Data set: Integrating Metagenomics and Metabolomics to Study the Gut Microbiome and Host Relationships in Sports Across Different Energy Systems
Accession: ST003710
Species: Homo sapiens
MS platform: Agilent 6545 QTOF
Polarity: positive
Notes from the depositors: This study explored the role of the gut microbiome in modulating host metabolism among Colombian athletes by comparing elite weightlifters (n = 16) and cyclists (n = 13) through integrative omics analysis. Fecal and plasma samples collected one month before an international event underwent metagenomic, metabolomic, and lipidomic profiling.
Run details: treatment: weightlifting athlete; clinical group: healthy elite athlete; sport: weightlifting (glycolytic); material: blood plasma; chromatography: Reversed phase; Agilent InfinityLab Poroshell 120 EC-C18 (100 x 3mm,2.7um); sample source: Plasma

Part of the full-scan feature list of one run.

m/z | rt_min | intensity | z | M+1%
185.081 | 12.62 | 2.7e4 | 1 | 10
383.205 | 12.62 | 1.7e4 | 1 | 23
361.223 | 12.62 | 1.6e4 | 1 | 22
548.372 | 12.62 | 1.4e4 | 1 | 32
111.008 | 12.62 | 1.4e4 | - | -
259.155 | 12.62 | 1.2e4 | 1 | 16
301.142 | 12.62 | 1.0e4 | 1 | 22
782.572 | 12.63 | 4.9e5 | 1 | 45
758.571 | 12.63 | 3.9e5 | 1 | 48
786.602 | 12.63 | 1.4e5 | 1 | 47
808.586 | 12.63 | 4.2e4 | 1 | 58
129.018 | 12.63 | 3.3e4 | - | -
121.028 | 12.63 | 3.1e4 | 1 | 8
810.600 | 12.63 | 2.4e4 | 1 | 49
768.590 | 12.63 | 2.4e4 | 1 | 48
794.607 | 12.63 | 2.4e4 | 1 | 59
703.576 | 12.63 | 2.2e4 | 1 | 47
718.532 | 12.63 | 2.2e4 | 1 | 42
756.556 | 12.63 | 1.7e4 | 1 | 50
494.361 | 12.63 | 1.6e4 | 1 | 26
732.555 | 12.63 | 1.6e4 | 1 | 35
496.341 | 12.63 | 1.5e4 | 1 | 30
744.591 | 12.63 | 1.4e4 | 1 | 45
812.616 | 12.63 | 1.3e4 | 1 | 50
729.592 | 12.63 | 1.2e4 | 1 | 50
742.576 | 12.63 | 1.1e4 | 1 | 61
772.588 | 12.63 | 1.1e4 | 1 | 34
785.649 | 12.63 | 9.8e3 | - | -
184.074 | 12.63 | 9.6e3 | - | -
766.576 | 12.63 | 9.4e3 | 1 | 62
93.034 | 12.63 | 8.9e3 | - | -
508.377 | 12.63 | 8.8e3 | - | -
674.506 | 12.67 | 2.6e4 | 1 | 39
630.479 | 12.70 | 2.8e4 | 1 | 37
586.454 | 12.73 | 3.0e4 | 1 | 35
542.427 | 12.77 | 3.1e4 | 1 | 29
498.401 | 12.78 | 2.7e4 | 1 | 35
454.375 | 12.82 | 2.0e4 | 1 | 23
339.196 | 12.82 | 1.8e4 | 1 | 26
430.390 | 12.83 | 4.7e4 | 1 | 27
482.326 | 12.83 | 1.2e4 | 1 | 22
393.322 | 12.83 | 1.1e4 | 1 | 22
410.348 | 12.83 | 1.0e4 | 1 | 23
341.305 | 12.83 | 9.1e3 | 1 | 22
349.296 | 12.85 | 1.1e4 | 1 | 28
428.374 | 12.87 | 5.4e4 | 1 | 27
854.584 | 12.87 | 1.1e4 | 1 | 53
810.559 | 12.90 | 2.1e4 | 1 | 44
360.363 | 12.92 | 4.1e4 | 1 | 23
524.374 | 12.93 | 1.1e6 | 1 | 32
184.074 | 12.93 | 1.1e5 | 1 | 6
546.354 | 12.93 | 9.5e4 | 1 | 29
525.421 | 12.93 | 3.4e4 | - | -
1047.737 | 12.93 | 2.2e4 | 1 | 69
562.328 | 12.93 | 2.1e4 | 1 | 28
125.000 | 12.93 | 1.0e4 | - | -
766.532 | 12.95 | 2.8e4 | 1 | 49
722.506 | 12.98 | 3.6e4 | 1 | 44
678.480 | 13.01 | 4.3e4 | 1 | 38
634.453 | 13.06 | 4.4e4 | 1 | 39
590.427 | 13.10 | 3.8e4 | 1 | 36
338.343 | 13.11 | 1.1e4 | - | -
482.325 | 13.13 | 1.1e5 | 1 | 26
341.306 | 13.13 | 1.5e4 | 1 | 21
619.492 | 13.15 | 1.5e4 | 1 | 47
502.374 | 13.16 | 2.0e4 | 1 | 35
804.553 | 13.18 | 1.8e4 | - | -
458.349 | 13.18 | 9.5e3 | 1 | 28
781.557 | 13.18 | 8.9e3 | - | -
546.400 | 13.20 | 3.2e4 | 1 | 35
546.354 | 13.21 | 2.0e5 | 1 | 29
524.382 | 13.23 | 1.5e6 | - | -
525.378 | 13.23 | 1.3e6 | 1 | 23
1047.739 | 13.23 | 1.1e6 | 1 | 61
524.492 | 13.23 | 2.6e5 | - | -
1069.719 | 13.23 | 8.2e4 | 1 | 61
184.074 | 13.23 | 6.5e4 | 1 | 5
104.107 | 13.23 | 5.6e4 | 1 | 8
526.422 | 13.23 | 3.1e4 | - | -
506.361 | 13.23 | 1.9e4 | 1 | 34
1058.718 | 13.23 | 1.9e4 | 2 | 135
552.332 | 13.23 | 1.8e4 | 2 | 69
814.013 | 13.23 | 1.4e4 | 2 | 97
1074.194 | 13.23 | 1.2e4 | 2 | 127
1085.691 | 13.23 | 9.8e3 | 1 | 72
562.328 | 13.25 | 4.3e4 | 1 | 32
646.279 | 13.28 | 9.0e3 | 1 | 46
257.191 | 13.29 | 1.9e4 | 1 | 21
550.388 | 13.51 | 3.3e4 | 1 | 33
185.117 | 13.53 | 4.8e4 | 1 | 10
139.112 | 13.53 | 3.0e4 | 1 | 10
121.101 | 13.53 | 1.2e4 | - | -
309.204 | 13.53 | 1.1e4 | - | -
466.330 | 13.59 | 1.7e4 | 1 | 34
111.117 | 13.61 | 2.9e4 | 1 | 12
69.070 | 13.61 | 1.2e4 | - | -
510.393 | 13.69 | 3.8e4 | 1 | 31
508.377 | 13.69 | 2.4e4 | 1 | 31
512.415 | 13.69 | 1.0e4 | 1 | 24
521.420 | 13.71 | 1.0e4 | 1 | 38
468.390 | 13.72 | 9.3e3 | 1 | 27
336.326 | 13.76 | 1.5e4 | 1 | 25
325.180 | 13.76 | 1.0e4 | - | -
363.311 | 13.77 | 9.5e3 | 1 | 23
75.946 | 13.86 | 1.1e4 | - | -
388.394 | 13.87 | 1.4e4 | 1 | 33
485.291 | 13.89 | 1.7e4 | 1 | 33
619.492 | 13.99 | 2.3e4 | 1 | 46
538.388 | 14.04 | 1.5e4 | 1 | 25
85.065 | 14.05 | 2.0e4 | - | -
118.086 | 14.05 | 1.5e4 | - | -
586.374 | 14.05 | 1.1e4 | 1 | 39
340.395 | 14.05 | 1.1e4 | - | -
125.096 | 14.05 | 1.1e4 | - | -
485.293 | 14.07 | 1.2e6 | 1 | 40
507.273 | 14.07 | 3.3e5 | 1 | 29
133.101 | 14.07 | 3.3e5 | 1 | 12
502.317 | 14.07 | 2.8e5 | 1 | 31
523.247 | 14.07 | 2.2e5 | 1 | 31
189.113 | 14.07 | 2.0e5 | 1 | 10
986.600 | 14.07 | 1.6e5 | 1 | 61
149.096 | 14.07 | 1.5e5 | 1 | 11
337.202 | 14.07 | 1.5e5 | 1 | 23
171.102 | 14.07 | 1.3e5 | 1 | 10
991.556 | 14.07 | 1.0e5 | 1 | 66
530.349 | 14.07 | 4.7e4 | 1 | 35
486.338 | 14.07 | 4.6e4 | 1 | 22
127.076 | 14.07 | 4.4e4 | 1 | 9
153.091 | 14.07 | 3.9e4 | 1 | 10
104.062 | 14.07 | 3.9e4 | - | -
1007.529 | 14.07 | 3.4e4 | 1 | 63
111.081 | 14.07 | 2.8e4 | - | -
351.181 | 14.07 | 2.8e4 | 1 | 22
516.333 | 14.07 | 2.3e4 | 1 | 28
319.191 | 14.07 | 2.2e4 | 1 | 23
105.070 | 14.07 | 2.1e4 | - | -
467.280 | 14.07 | 1.7e4 | 1 | 34
147.081 | 14.07 | 1.6e4 | - | -
103.054 | 14.07 | 1.2e4 | - | -
223.064 | 14.10 | 1.0e4 | - | -
281.248 | 14.14 | 1.4e4 | 1 | 29
481.351 | 14.15 | 2.2e4 | 1 | 31
619.492 | 14.15 | 1.7e4 | - | -
658.511 | 14.19 | 9.8e3 | 1 | 35
223.064 | 14.20 | 1.4e4 | - | -
407.352 | 14.20 | 1.3e4 | - | -
389.342 | 14.20 | 1.2e4 | 1 | 25
281.051 | 14.20 | 9.1e3 | 1 | 27
507.273 | 14.22 | 2.5e4 | 1 | 32
352.321 | 14.22 | 1.3e4 | 1 | 30
614.485 | 14.24 | 9.6e3 | 1 | 44
507.366 | 14.28 | 1.3e4 | 1 | 38
570.459 | 14.28 | 1.2e4 | 1 | 39
98.961 | 14.30 | 1.6e4 | - | -
427.304 | 14.32 | 1.5e4 | 1 | 24
526.432 | 14.33 | 1.0e4 | 1 | 38
782.629 | 14.42 | 4.0e4 | - | -
489.356 | 14.43 | 9.0e3 | 1 | 36
149.024 | 14.45 | 4.8e4 | 1 | 13
398.233 | 14.45 | 4.5e4 | 1 | 29
716.518 | 14.50 | 9.6e3 | 1 | 38
509.382 | 14.52 | 2.3e4 | 1 | 25
339.346 | 14.52 | 8.8e3 | - | -
256.264 | 14.53 | 1.2e4 | - | -
672.490 | 14.57 | 1.0e4 | 1 | 39
628.464 | 14.63 | 1.2e4 | 1 | 34
572.453 | 14.65 | 1.5e4 | 1 | 51
311.164 | 14.66 | 2.8e4 | 1 | 28
310.311 | 14.70 | 1.2e4 | - | -
584.438 | 14.71 | 1.3e4 | 1 | 37
782.571 | 14.73 | 4.1e5 | 1 | 47
675.545 | 14.73 | 1.2e5 | 1 | 39
697.527 | 14.73 | 1.7e4 | 1 | 47
310.311 | 14.80 | 1.5e4 | 1 | 24
540.411 | 14.80 | 1.3e4 | 1 | 30
465.217 | 14.80 | 9.1e3 | 1 | 25
759.630 | 14.81 | 2.1e4 | - | -
313.275 | 14.81 | 2.1e4 | 1 | 19
379.227 | 14.85 | 1.1e4 | 1 | 27
774.567 | 14.85 | 8.8e3 | - | -
509.382 | 14.86 | 1.6e4 | 1 | 33
368.426 | 14.88 | 9.8e4 | 1 | 27
496.385 | 14.88 | 1.4e4 | 1 | 27
250.087 | 14.88 | 8.8e3 | - | -
552.404 | 14.90 | 2.2e4 | 1 | 27
269.227 | 14.90 | 2.0e4 | - | -
282.280 | 14.90 | 1.4e4 | - | -
452.359 | 14.96 | 1.5e4 | 1 | 25
757.621 | 15.01 | 8.9e3 | - | -
584.475 | 15.04 | 8.8e3 | 1 | 38
408.333 | 15.06 | 1.1e4 | - | -
313.275 | 15.08 | 6.4e4 | 1 | 19
239.238 | 15.08 | 3.2e4 | 1 | 19
257.248 | 15.08 | 1.8e4 | - | -
353.267 | 15.08 | 1.7e4 | - | -
95.086 | 15.08 | 1.4e4 | - | -
331.285 | 15.08 | 1.1e4 | - | -
57.070 | 15.08 | 1.1e4 | - | -
109.101 | 15.09 | 1.2e4 | - | -
376.320 | 15.09 | 9.7e3 | - | -
